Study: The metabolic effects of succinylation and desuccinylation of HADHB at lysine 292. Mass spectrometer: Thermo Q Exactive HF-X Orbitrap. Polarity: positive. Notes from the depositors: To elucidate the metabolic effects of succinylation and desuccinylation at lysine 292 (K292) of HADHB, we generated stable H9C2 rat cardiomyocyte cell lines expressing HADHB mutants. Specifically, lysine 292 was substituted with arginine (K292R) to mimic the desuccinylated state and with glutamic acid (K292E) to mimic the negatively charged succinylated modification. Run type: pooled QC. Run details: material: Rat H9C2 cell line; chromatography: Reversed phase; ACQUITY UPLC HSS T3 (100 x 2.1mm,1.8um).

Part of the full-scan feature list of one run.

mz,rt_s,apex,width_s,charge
168.1467,57,1.6e7,4,-
215.2231,57,1.5e7,4,-
160.0343,57,1.2e7,4,-
89.1080,57,1.1e7,10,-
94.0457,57,1.1e7,3,-
132.0772,58,6.0e8,3,1
239.1055,58,3.1e8,3,1
129.1387,58,1.4e8,4,1
120.0659,58,1.0e8,3,-
112.1126,58,9.4e7,4,1
90.0555,58,6.5e7,3,-
147.0766,58,5.5e7,3,-
114.0665,58,5.4e7,4,1
203.0523,58,5.4e7,4,1
265.1120,58,5.2e7,4,1
229.0993,58,4.4e7,3,3
84.0812,58,3.7e7,4,1
205.4385,58,3.1e7,2,-
102.1156,58,2.6e7,2,-
197.0006,58,2.2e7,3,-
200.7656,58,1.9e7,2,-
98.5126,58,1.8e7,2,-
122.0714,58,1.7e7,4,-
406.1322,58,1.7e7,5,1
84.0448,58,1.5e7,2,-
111.0206,58,1.4e7,2,-
104.0711,58,1.3e7,4,-
154.9903,58,1.2e7,3,-
89.5072,58,1.2e7,2,-
76.0400,58,1.1e7,8,-
116.0708,59,2.4e8,5,1
148.0604,59,9.1e7,3,-
184.0730,59,4.0e7,3,-
126.0219,59,1.2e7,3,-
83.0610,60,4.4e7,6,-
140.0110,60,3.1e7,5,-
98.9845,60,2.5e8,11,-
80.0500,62,1.1e7,3,1
204.1235,64,1.4e7,4,1
118.0866,66,1.5e8,11,1
162.0759,66,2.4e7,5,-
217.0685,66,2.3e7,5,1
103.0393,67,3.7e7,7,-
262.9061,67,2.5e7,11,-
163.0394,67,2.0e7,131,1
88.0763,67,1.9e7,73,-
120.9662,67,1.6e7,5,-
382.8658,67,1.4e7,4,-
265.1118,68,2.0e7,3,-
175.0588,68,1.5e7,5,-
153.0771,69,7.1e8,4,1
136.0512,69,1.1e8,4,-
330.0737,69,5.4e7,4,1
204.0631,69,3.5e7,4,-
107.0721,69,3.2e7,4,-
171.1497,69,2.9e7,4,1
219.0411,69,1.9e7,4,-
203.2233,69,1.3e7,13,-
182.0812,69,9.4e8,4,1
136.0621,69,5.5e8,4,1
150.0586,69,2.9e8,4,1
308.0905,69,2.6e8,4,1
136.0756,69,1.8e8,4,1
165.0548,69,1.6e8,4,1
123.0444,69,8.3e7,4,1
130.0501,69,7.2e7,6,-
348.0689,69,6.1e7,4,1
133.0316,69,5.0e7,4,-
664.1153,69,4.6e7,4,1
148.0425,69,4.0e7,3,-
119.0491,69,3.9e7,4,-
613.1596,69,3.7e7,4,1
147.0441,69,3.6e7,4,-
91.0547,69,3.0e7,4,-
124.0396,69,1.9e7,4,-
163.1232,69,1.4e7,6,-
104.0534,69,1.3e7,4,-
450.0189,69,1.3e7,9,-
332.5630,69,1.2e7,4,2
191.0479,69,1.1e7,3,-
635.1428,69,1.1e7,4,-
86.0970,70,9.9e8,3,1
153.0344,70,8.2e8,4,1
170.0612,70,5.9e8,5,1
125.0398,70,3.3e8,4,1
307.0825,70,7.5e7,4,2
95.0498,70,3.9e7,4,-
97.0455,70,3.4e7,5,-
428.0366,70,2.5e7,13,1
133.0991,70,1.5e7,7,-
113.0351,70,1.3e7,4,-
137.0592,70,1.3e7,4,-
84.0449,70,1.1e7,23,-
132.1017,71,3.3e9,7,1
124.0555,71,1.8e7,4,-
83.0609,72,3.5e7,4,-
90.0555,72,1.2e7,64,-
194.0611,72,1.1e7,4,-
139.1462,72,2.2e9,6,1
93.1408,72,5.9e8,6,1
138.1395,72,3.3e7,6,-
142.9482,73,2.7e7,15,-
154.0842,73,1.5e7,5,-
134.1060,73,1.3e7,7,-
156.1385,73,1.1e7,14,-
137.0461,75,2.3e7,15,-
218.1385,76,3.0e7,14,1
83.0610,77,6.0e7,8,-
307.0826,78,6.1e7,5,2
80.0500,78,1.2e7,58,-
182.0812,79,1.7e8,4,1
136.0756,79,3.3e7,4,-
165.0549,79,2.8e7,4,-
123.0446,79,1.4e7,4,-
284.0982,80,3.4e7,8,1
152.0565,80,3.3e7,10,1
123.0554,81,1.9e8,6,1
140.0110,81,1.7e7,57,-
226.1228,81,1.6e7,6,-
86.0605,81,1.1e7,10,-
221.0925,82,1.1e7,7,1
176.0376,83,3.6e7,8,1
102.0555,83,3.2e7,106,-
226.6291,83,2.6e7,4,-
84.0812,83,1.4e7,22,-
173.0781,87,2.5e7,7,1
84.0812,87,1.3e7,5,-
367.1498,90,3.4e7,9,1
205.0644,90,2.5e7,9,1
268.1040,90,8.9e8,8,1
136.0620,90,1.5e8,8,1
279.1590,91,1.8e7,258,-
149.0232,93,2.8e7,141,-
84.0812,94,1.5e7,7,-
197.0006,99,3.9e7,90,-
85.0892,101,1.3e7,25,-
155.9741,101,1.3e7,49,-
166.1032,103,1.2e7,10,1
188.0684,105,1.7e7,10,1
210.0508,105,1.6e7,11,1
131.0493,105,2.1e7,10,1
166.0862,106,2.2e9,10,1
120.0808,106,1.0e9,10,1
103.0545,106,1.2e8,10,1
95.0495,106,2.6e7,10,1
107.0494,106,2.3e7,9,1
149.0601,106,1.7e7,10,1
91.0548,106,1.5e7,10,-
118.0653,107,2.2e7,10,1
203.2233,107,1.3e7,48,-
93.6023,110,1.3e7,57,-
122.0967,110,1.1e7,24,1
267.1089,115,1.3e7,6,-
83.0610,117,1.0e8,13,-
100.0760,117,1.5e7,13,1
85.0892,119,1.1e7,10,-
242.1002,120,6.9e7,8,1
221.1208,120,2.9e7,8,-
84.0812,121,1.2e7,13,-
217.1046,122,5.3e7,7,1
195.1233,122,1.8e7,7,1
202.1068,122,1.2e7,8,1
220.1181,122,2.9e8,8,-
102.1154,122,3.4e7,55,-
85.0892,124,1.2e7,22,-
83.0610,131,1.0e8,15,-
187.1444,131,3.4e7,5,1
84.0812,133,1.2e7,17,-
164.1234,134,1.2e7,6,1
210.1288,134,8.9e8,6,1
192.0954,134,4.9e8,6,-
193.1013,134,2.6e8,6,1
191.0891,134,1.2e8,6,-
209.1225,134,7.3e7,6,-
150.0852,134,3.5e7,6,-
232.1104,134,2.2e7,7,1
122.0903,134,2.0e7,5,-
148.1056,134,1.9e7,6,-
151.0913,134,1.4e7,6,1
163.1167,134,1.3e7,6,-
89.0714,134,1.3e7,280,-
136.1062,134,1.1e7,6,-
146.0603,135,4.4e7,7,1
118.0653,135,3.3e7,11,1
144.0807,135,2.7e7,6,1
159.0921,135,2.1e7,7,1
170.0600,135,1.3e7,6,1
205.0975,136,6.9e8,7,1
188.0711,136,5.7e8,7,1
132.0814,136,1.4e7,6,-
227.0785,136,1.3e7,7,1
83.0610,138,1.0e8,3,-
146.1172,140,3.2e7,7,1
567.0894,140,1.7e7,5,-
200.0468,141,9.2e8,6,1
154.0421,141,2.6e8,6,1
176.0740,141,2.6e7,6,1
566.8864,141,1.7e7,6,-
261.1305,142,3.4e7,5,1
239.1491,142,2.6e7,6,1
